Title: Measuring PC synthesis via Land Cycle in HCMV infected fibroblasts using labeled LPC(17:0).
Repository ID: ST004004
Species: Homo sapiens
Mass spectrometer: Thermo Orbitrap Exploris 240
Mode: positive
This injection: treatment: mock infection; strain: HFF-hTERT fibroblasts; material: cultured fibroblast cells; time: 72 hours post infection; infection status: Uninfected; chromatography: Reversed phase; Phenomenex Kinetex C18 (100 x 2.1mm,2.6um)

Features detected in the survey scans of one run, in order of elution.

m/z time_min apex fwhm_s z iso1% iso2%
727.563 6.85 3.2e5 10 - - -
746.470 6.85 1.7e5 9 1 41 -
776.579 6.85 1.2e5 11 1 59 -
808.508 6.85 9.8e4 12 - - -
664.515 6.85 8.8e4 9 - - -
210.121 6.85 5.7e4 28 - - -
492.477 6.87 3.5e5 4 1 45 -
725.492 6.87 2.0e5 9 - - -
651.567 6.87 1.9e5 7 1 40 -
423.381 6.87 1.7e5 3 - - -
516.426 6.87 1.3e5 4 - - -
494.433 6.87 1.2e5 5 - - -
813.601 6.87 1.0e5 13 - - -
510.488 6.87 8.4e4 3 - - -
798.588 6.87 8.1e4 14 - - -
1249.815 6.88 1.3e5 5 - - -
504.405 6.88 1.2e5 11 - - -
392.329 6.88 8.8e4 6 - - -
462.266 6.88 7.9e4 5 - - -
688.197 6.88 4.9e4 8 - - -
999.288 6.90 2.6e5 3 1 71 43
998.287 6.90 2.2e5 3 - - -
785.529 6.90 2.0e5 7 - - -
806.491 6.90 2.0e5 16 1 47 -
780.574 6.90 1.2e5 4 - - -
664.527 6.90 1.2e5 8 - - -
793.557 6.90 1.0e5 16 - - -
427.173 6.90 9.7e4 68 - - -
878.655 6.90 8.7e4 3 - - -
833.507 6.90 6.1e4 8 - - -
579.535 6.90 5.4e4 3 - - -
613.514 6.91 3.3e5 5 1 43 -
765.642 6.91 2.8e5 7 1 32 -
1076.706 6.91 2.3e5 4 1 57 -
569.477 6.91 1.8e5 5 - - -
812.588 6.91 1.3e5 5 - - -
659.447 6.91 1.1e5 6 - - -
817.543 6.91 1.1e5 4 - - -
363.157 6.91 9.4e4 89 - - -
921.542 6.91 9.1e4 8 - - -
899.560 6.92 4.4e5 7 1 50 -
894.605 6.92 4.2e5 8 1 58 -
668.582 6.92 4.2e5 6 1 47 -
1054.724 6.92 3.8e5 4 1 59 -
1159.929 6.92 1.2e5 4 - - -
786.587 6.92 1.0e5 13 - - -
981.736 6.92 6.9e4 4 - - -
702.587 6.94 4.2e5 3 - - -
368.389 6.94 3.7e5 4 1 29 -
877.579 6.94 2.0e5 6 1 56 -
810.524 6.94 1.7e5 7 - - -
811.523 6.94 1.6e5 15 1 48 -
734.569 6.94 1.2e5 4 - - -
782.558 6.94 1.0e5 10 - - -
469.219 6.94 7.1e4 25 - - -
530.420 6.95 3.0e5 10 - - -
385.347 6.95 2.5e5 5 - - -
449.396 6.95 2.0e5 4 - - -
734.470 6.95 1.7e5 2 - - -
668.618 6.95 1.5e5 9 1 58 -
820.486 6.95 1.1e5 6 - - -
960.660 6.95 1.0e5 6 - - -
712.488 6.96 3.2e5 8 1 49 -
453.394 6.96 2.6e5 7 1 37 -
965.616 6.96 1.1e5 4 - - -
377.196 6.96 9.4e4 11 - - -
453.225 6.96 9.0e4 13 - - -
762.623 6.96 5.4e4 6 - - -
798.503 6.98 2.1e5 8 - - -
763.590 6.98 1.9e5 11 - - -
660.489 6.98 8.9e4 24 - - -
221.117 6.98 7.6e4 5 - - -
896.612 6.98 6.9e4 5 - - -
693.613 6.99 3.8e5 7 1 46 -
820.507 6.99 3.0e5 23 1 67 -
1066.724 6.99 1.7e5 4 - - -
1001.530 6.99 1.5e5 3 - - -
277.180 6.99 5.9e4 4 - - -
887.560 7.00 3.8e5 5 1 47 -
240.269 7.00 3.1e5 5 - - -
381.167 7.00 2.4e5 103 - - -
799.507 7.00 2.2e5 5 - - -
909.542 7.00 1.4e5 5 - - -
1194.817 7.02 3.9e5 6 1 96 38
534.524 7.02 2.9e5 5 - - -
823.600 7.02 2.2e5 7 - - -
795.558 7.02 2.2e5 7 - - -
804.559 7.02 1.9e5 10 - - -
558.485 7.02 1.4e5 4 - - -
990.699 7.02 1.4e5 4 - - -
1488.890 7.02 1.1e5 5 - - -
713.575 7.02 8.7e4 9 - - -
634.581 7.02 7.2e4 3 - - -
865.578 7.03 4.1e5 5 1 57 -
777.525 7.03 3.7e5 9 - - -
800.544 7.03 2.6e5 7 - - -
825.537 7.03 1.9e5 15 - - -
1467.913 7.03 1.7e5 5 - - -
823.527 7.03 1.7e5 15 - - -
851.512 7.03 9.9e4 14 - - -
748.644 7.03 9.3e4 7 - - -
818.568 7.05 4.4e5 5 1 46 -
591.534 7.05 4.1e5 6 - - -
805.574 7.05 2.7e5 6 - - -
748.511 7.05 2.5e5 4 - - -
596.566 7.05 2.5e5 5 - - -
377.215 7.05 2.3e5 8 - - -
827.557 7.05 1.9e5 8 - - -
489.415 7.05 1.8e5 7 - - -
838.557 7.05 1.8e5 7 - - -
826.558 7.05 1.6e5 7 - - -
479.320 7.05 1.6e5 24 - - -
793.574 7.05 1.5e5 6 - - -
760.583 7.05 1.5e5 5 - - -
735.600 7.05 1.4e5 10 - - -
532.448 7.05 1.2e5 5 - - -
660.614 7.05 1.2e5 5 - - -
225.196 7.05 7.4e4 13 - - -
617.550 7.06 4.3e5 4 - - -
496.361 7.06 3.6e5 5 1 44 76
932.621 7.06 3.5e5 4 1 66 -
466.259 7.06 3.4e5 10 1 31 -
512.504 7.06 3.1e5 4 - - -
865.700 7.06 3.0e5 3 1 61 -
526.316 7.06 2.2e5 35 - - -
774.527 7.06 2.2e5 5 - - -
678.506 7.06 1.8e5 6 - - -
511.373 7.06 1.6e5 4 - - -
531.462 7.06 1.6e5 9 - - -
812.603 7.06 1.6e5 20 - - -
819.589 7.06 1.2e5 6 - - -
780.538 7.06 1.1e5 8 - - -
464.264 7.06 1.1e5 12 - - -
484.384 7.06 1.0e5 16 - - -
814.489 7.06 9.1e4 7 - - -
279.093 7.06 8.0e4 74 - - -
774.503 7.07 4.2e5 11 1 42 -
807.558 7.07 3.1e5 7 1 58 -
750.503 7.07 2.5e5 9 1 47 -
719.628 7.07 1.9e5 9 - - -
655.566 7.07 1.6e5 3 - - -
824.603 7.07 1.5e5 6 - - -
743.586 7.07 1.4e5 11 - - -
405.210 7.07 9.0e4 7 - - -
662.500 7.09 2.5e5 11 1 55 -
815.561 7.09 2.3e5 15 - - -
801.544 7.09 2.0e5 9 - - -
517.446 7.09 2.0e5 11 - - -
786.503 7.09 1.9e5 7 - - -
492.426 7.09 1.6e5 18 - - -
586.452 7.09 1.5e5 7 - - -
542.426 7.09 1.5e5 17 - - -
792.610 7.09 1.2e5 6 - - -
822.524 7.10 3.4e5 11 - - -
576.496 7.10 1.7e5 3 - - -
796.485 7.10 1.4e5 11 - - -
624.389 7.10 7.0e4 7 - - -
807.587 7.10 6.8e4 6 - - -
744.493 7.11 1.5e5 5 - - -
834.237 7.11 1.1e5 34 - - -
814.603 7.13 2.3e5 5 - - -
266.284 7.13 2.2e5 3 - - -
784.485 7.13 1.5e5 9 - - -
816.506 7.13 1.2e5 8 - - -
610.410 7.13 7.2e4 5 - - -
602.447 7.13 6.2e4 5 - - -
506.493 7.14 3.8e5 4 - - -
811.600 7.14 3.1e5 14 - - -
903.594 7.14 2.7e5 6 1 71 -
631.566 7.14 2.7e5 7 1 36 -
796.574 7.14 2.6e5 10 - - -
909.624 7.14 2.0e5 5 - - -
819.558 7.14 1.9e5 6 - - -
274.274 7.14 1.8e5 19 - - -
524.503 7.14 1.7e5 4 - - -
453.225 7.14 1.4e5 8 - - -
562.410 7.14 1.3e5 19 - - -
509.504 7.14 1.3e5 7 - - -
882.620 7.14 1.2e5 4 - - -
914.579 7.14 1.2e5 3 - - -
799.545 7.14 1.1e5 4 - - -
800.518 7.14 9.6e4 3 - - -
802.559 7.15 2.0e5 16 - - -
1068.740 7.15 1.6e5 3 - - -
678.543 7.15 1.2e5 11 - - -
420.219 7.15 9.2e4 7 - - -
826.542 7.15 9.1e4 7 - - -
400.181 7.17 1.6e5 15 - - -
833.240 7.17 1.4e5 11 - - -
839.556 7.17 1.2e5 7 - - -
394.347 7.18 3.6e5 11 - - -
743.606 7.18 3.6e5 9 - - -
858.620 7.18 3.4e5 5 - - -
812.519 7.18 2.9e5 6 - - -
554.550 7.18 2.9e5 3 - - -
817.723 7.18 1.9e5 4 - - -
761.218 7.18 1.3e5 11 - - -
880.603 7.18 1.2e5 4 - - -
531.272 7.18 8.5e4 15 - - -
563.503 7.19 3.6e5 5 - - -
838.509 7.19 2.2e5 6 - - -
839.511 7.19 2.1e5 10 - - -
611.184 7.19 2.0e5 64 - - -
485.273 7.19 1.9e5 11 - - -
658.525 7.19 1.7e5 3 - - -
497.382 7.19 1.5e5 11 - - -
442.228 7.19 1.4e5 28 - - -
724.527 7.19 1.1e5 3 - - -
814.559 7.21 4.0e5 13 - - -
822.585 7.21 1.6e5 15 - - -
816.550 7.21 1.1e5 11 - - -
672.604 7.21 1.1e5 4 - - -
858.523 7.21 9.0e4 25 - - -
507.365 7.21 8.2e4 6 - - -
540.535 7.22 2.8e5 7 - - -
299.062 7.22 2.7e5 4 - - -
519.139 7.22 2.5e5 3 - - -
414.270 7.22 1.8e5 5 - - -
842.625 7.22 1.5e5 5 - - -
588.511 7.22 1.4e5 4 - - -
425.174 7.22 9.2e4 11 - - -
810.501 7.23 3.5e5 5 1 41 -
834.522 7.23 3.4e5 12 1 60 -
865.528 7.23 2.9e5 7 - - -
804.550 7.23 2.7e5 10 - - -
762.581 7.23 1.7e5 11 - - -
616.541 7.23 1.1e5 6 - - -
796.524 7.25 2.5e5 10 - - -
745.602 7.25 1.7e5 3 - - -
630.478 7.25 1.0e5 19 - - -
809.573 7.26 3.6e5 6 1 34 -
1251.831 7.26 3.0e5 4 1 99 -
728.603 7.26 3.0e5 3 - - -
795.589 7.26 3.0e5 10 - - -
704.558 7.26 2.9e5 22 - - -
832.239 7.26 2.2e5 13 - - -
498.392 7.26 2.0e5 8 - - -
532.509 7.28 4.2e5 6 1 51 -
833.588 7.28 3.6e5 10 - - -
837.615 7.28 2.7e5 10 1 55 -
884.636 7.28 2.7e5 6 1 56 -
1107.759 7.28 2.6e5 3 - - -
419.243 7.28 1.8e5 5 - - -
616.462 7.28 1.6e5 33 - - -
837.542 7.29 3.5e5 9 - - -
698.254 7.29 2.7e5 15 - - -
853.568 7.29 2.6e5 11 1 40 -
251.164 7.29 2.1e5 22 - - -
1277.845 7.29 1.8e5 3 - - -
878.566 7.29 9.7e4 6 - - -
842.488 7.30 1.8e5 3 - - -
817.572 7.30 1.8e5 7 - - -
1483.054 7.30 1.5e5 4 - - -
541.446 7.32 4.1e5 7 1 49 -
768.492 7.32 3.4e5 10 - - -
805.552 7.32 3.1e5 10 - - -
690.543 7.32 2.4e5 13 - - -
826.509 7.32 2.3e5 11 - - -
830.566 7.32 2.2e5 14 - - -
692.522 7.32 1.9e5 4 - - -
813.543 7.33 4.1e5 19 - - -
341.268 7.33 2.9e5 7 - - -
750.659 7.33 1.4e5 5 - - -
616.541 7.33 1.3e5 4 - - -
572.488 7.34 3.6e5 6 - - -
822.501 7.34 2.9e5 6 - - -
803.535 7.34 2.5e5 12 - - -
624.236 7.34 2.0e5 34 - - -
705.561 7.34 1.5e5 14 - - -
934.636 7.36 3.3e5 5 - - -
631.415 7.36 2.7e5 6 - - -
792.492 7.36 2.2e5 5 - - -
854.531 7.36 1.9e5 8 - - -
918.616 7.37 1.9e5 5 - - -
687.200 7.37 1.6e5 23 - - -
841.569 7.38 3.7e5 8 1 50 -
576.475 7.38 3.5e5 4 - - -
858.559 7.38 2.5e5 14 - - -
896.636 7.38 1.6e5 5 - - -
450.358 7.38 1.6e5 6 - - -
769.495 7.38 1.5e5 7 - - -
1154.752 7.40 4.2e5 5 - - -
831.541 7.40 1.4e5 6 - - -
863.556 7.41 3.3e5 10 - - -
879.543 7.41 3.3e5 10 - - -
853.527 7.41 2.8e5 15 - - -
804.551 7.41 2.6e5 6 - - -
722.561 7.42 4.2e5 6 - - -
607.391 7.42 3.4e5 5 - - -
1442.104 7.42 3.0e5 3 - - -
789.556 7.42 2.7e5 5 - - -
785.528 7.42 2.0e5 10 - - -
781.627 7.42 1.7e5 4 - - -
532.436 7.42 1.6e5 5 - - -
790.573 7.42 1.5e5 5 - - -
528.410 7.42 1.5e5 10 - - -
1463.082 7.44 4.1e5 3 - - -
1436.068 7.44 4.1e5 3 1 90 -
847.598 7.44 3.7e5 13 1 68 -
872.636 7.44 3.4e5 4 - - -
701.409 7.44 3.4e5 3 - - -
736.542 7.44 3.4e5 5 - - -
700.527 7.44 3.3e5 10 - - -
377.215 7.44 3.0e5 10 - - -
819.570 7.44 2.7e5 9 - - -
758.624 7.44 2.3e5 6 - - -
828.574 7.44 2.2e5 12 - - -
894.618 7.44 2.2e5 3 - - -
756.493 7.45 4.0e5 6 - - -
830.489 7.45 2.9e5 6 - - -
1458.051 7.45 2.8e5 4 1 143 94
414.270 7.45 2.1e5 4 - - -
810.540 7.46 4.4e5 10 1 47 -
520.363 7.46 3.2e5 28 - - -
819.657 7.46 2.7e5 5 - - -
836.635 7.48 3.7e5 3 - - -
757.621 7.48 3.6e5 8 - - -
860.636 7.48 3.5e5 3 - - -
834.523 7.48 2.0e5 8 - - -
666.686 7.49 4.3e5 4 - - -
1337.866 7.49 3.6e5 3 - - -
867.584 7.49 2.3e5 17 - - -
858.618 7.49 2.1e5 6 - - -
531.272 7.49 1.4e5 5 - - -
794.506 7.50 2.3e5 6 - - -
711.512 7.50 2.0e5 6 - - -
784.640 7.50 1.9e5 7 - - -
489.415 7.50 1.2e5 8 - - -
816.574 7.52 2.9e5 14 - - -
742.575 7.52 2.7e5 16 - - -
879.585 7.52 2.6e5 8 - - -
419.243 7.52 2.1e5 5 - - -
818.566 7.53 4.1e5 18 - - -
791.082 7.53 3.3e5 9 - - -
690.543 7.53 3.2e5 6 - - -
546.524 7.53 3.1e5 3 - - -
552.535 7.53 2.1e5 6 - - -
868.547 7.53 2.0e5 6 - - -
814.534 7.54 4.3e5 5 - - -
845.555 7.54 4.0e5 13 - - -
1532.153 7.54 2.5e5 6 - - -
782.508 7.54 2.4e5 10 - - -
485.272 7.54 1.9e5 5 - - -
522.524 7.55 4.4e5 3 - - -
780.590 7.55 2.9e5 13 1 54 -
820.642 7.55 2.8e5 9 - - -
624.236 7.55 2.4e5 13 - - -
1505.133 7.55 1.8e5 4 - - -
788.543 7.55 1.4e5 10 - - -
788.099 7.57 3.3e5 7 - - -
783.066 7.57 2.8e5 14 - - -
791.582 7.57 2.8e5 7 - - -
828.574 7.57 2.3e5 6 - - -
850.569 7.57 1.9e5 9 - - -
851.556 7.58 4.4e5 9 - - -
867.543 7.58 3.8e5 17 - - -
783.636 7.58 2.8e5 9 - - -
776.558 7.58 2.5e5 10 - - -
627.534 7.58 2.1e5 6 - - -
706.574 7.59 4.4e5 13 - - -
812.516 7.59 4.1e5 6 1 72 -
846.560 7.59 2.7e5 11 - - -
572.488 7.59 2.7e5 8 - - -
833.586 7.59 2.7e5 15 - - -
840.524 7.59 2.5e5 14 1 85 -
792.589 7.61 3.5e5 26 - - -
824.555 7.61 2.7e5 11 - - -
806.508 7.61 2.6e5 7 - - -
616.462 7.61 1.9e5 22 - - -
502.410 7.62 3.3e5 18 - - -
793.593 7.62 2.9e5 12 - - -
578.531 7.63 4.4e5 3 - - -
516.514 7.63 3.0e5 4 - - -
707.577 7.63 2.8e5 8 - - -
818.605 7.63 2.2e5 16 - - -
442.228 7.63 1.6e5 6 - - -
251.164 7.63 1.5e5 10 - - -
562.410 7.65 1.9e5 19 - - -
1148.328 7.65 1.8e5 6 - - -
718.593 7.65 1.8e5 8 - - -
1521.154 7.65 1.7e5 4 - - -
1486.082 7.66 4.4e5 3 1 117 91
833.673 7.66 3.5e5 4 1 70 -
771.636 7.66 3.1e5 10 - - -
844.504 7.66 2.8e5 6 - - -
1510.080 7.66 2.5e5 5 - - -
817.637 7.66 2.4e5 10 - - -
819.608 7.66 1.9e5 10 - - -
1491.112 7.67 4.4e5 3 1 90 91
596.566 7.67 4.1e5 5 - - -
1122.787 7.67 3.1e5 3 - - -
624.640 7.67 2.7e5 4 - - -
490.228 7.67 1.5e5 5 - - -
816.550 7.70 2.0e5 8 - - -
893.559 7.70 2.0e5 16 - - -
796.611 7.70 1.8e5 6 - - -
1200.776 7.71 2.2e5 6 - - -
586.452 7.71 1.7e5 12 - - -
876.568 7.73 4.0e5 11 1 74 -
756.589 7.73 4.0e5 17 - - -
